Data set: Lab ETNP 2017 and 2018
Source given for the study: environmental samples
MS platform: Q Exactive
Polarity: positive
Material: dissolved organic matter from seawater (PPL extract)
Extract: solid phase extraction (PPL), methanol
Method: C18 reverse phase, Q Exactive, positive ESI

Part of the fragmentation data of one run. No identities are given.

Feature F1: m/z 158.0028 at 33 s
78.997:26 97.007:44 106.992:87 125.002:100 158.003:3

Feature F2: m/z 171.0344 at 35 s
78.997:13 88.953:16 97.007:85 102.013:3 106.963:5 106.976:3 115.981:3 118.984:3 120.023:46 124.974:3 127.989:3 130.008:51 148.018:100 154.907:2

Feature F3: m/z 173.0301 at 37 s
97.008:3 99.003:12 122.019:61 132.003:15 149.940:4 150.014:100

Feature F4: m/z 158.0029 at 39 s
78.997:8 97.008:42 106.992:43 125.002:100 158.003:2

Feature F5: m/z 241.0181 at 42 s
84.960:6 97.008:2 107.041:3 156.966:2 157.011:5 162.974:4 163.003:2 163.049:4 174.977:98 176.993:4 180.985:10 181.015:100 195.004:4 212.932:11 222.001:4 223.007:4 230.943:3 241.018:82

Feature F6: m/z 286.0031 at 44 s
158.946:6 160.958:6 174.977:11 178.990:2 181.015:11 183.985:5 190.023:3 197.000:2 201.951:43 201.994:3 207.989:35 208.032:3 219.962:97 226.000:100 286.003:16

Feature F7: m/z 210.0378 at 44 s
84.960:100 102.970:24 120.981:14 159.007:5 169.011:20 187.022:96 205.033:12 210.038:2

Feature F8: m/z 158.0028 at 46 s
78.997:9 84.960:8 97.008:43 102.970:2 106.992:47 125.002:100 158.003:2

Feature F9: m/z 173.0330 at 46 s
90.903:3 97.008:4 99.003:11 105.935:2 122.019:63 123.945:4 128.951:6 128.988:6 132.004:16 137.994:5 146.961:7 147.054:3 149.941:7 150.014:100 159.007:4 163.049:17 173.033:4

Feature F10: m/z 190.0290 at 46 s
78.997:4 97.008:23 106.992:36 111.023:19 121.008:11 125.003:100 139.018:25 148.018:2 149.003:4 158.003:32 167.013:4 167.040:16 176.013:23

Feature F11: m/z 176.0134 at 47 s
78.997:4 84.960:3 97.008:25 106.992:33 125.002:100 148.018:4 158.003:20 176.013:16

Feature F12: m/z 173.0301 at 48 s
90.903:2 97.008:4 99.003:12 105.935:4 122.019:61 123.945:6 128.951:11 128.988:6 132.004:16 137.994:4 146.961:12 147.054:2 149.941:6 150.014:100 159.007:4 163.049:17 173.033:3
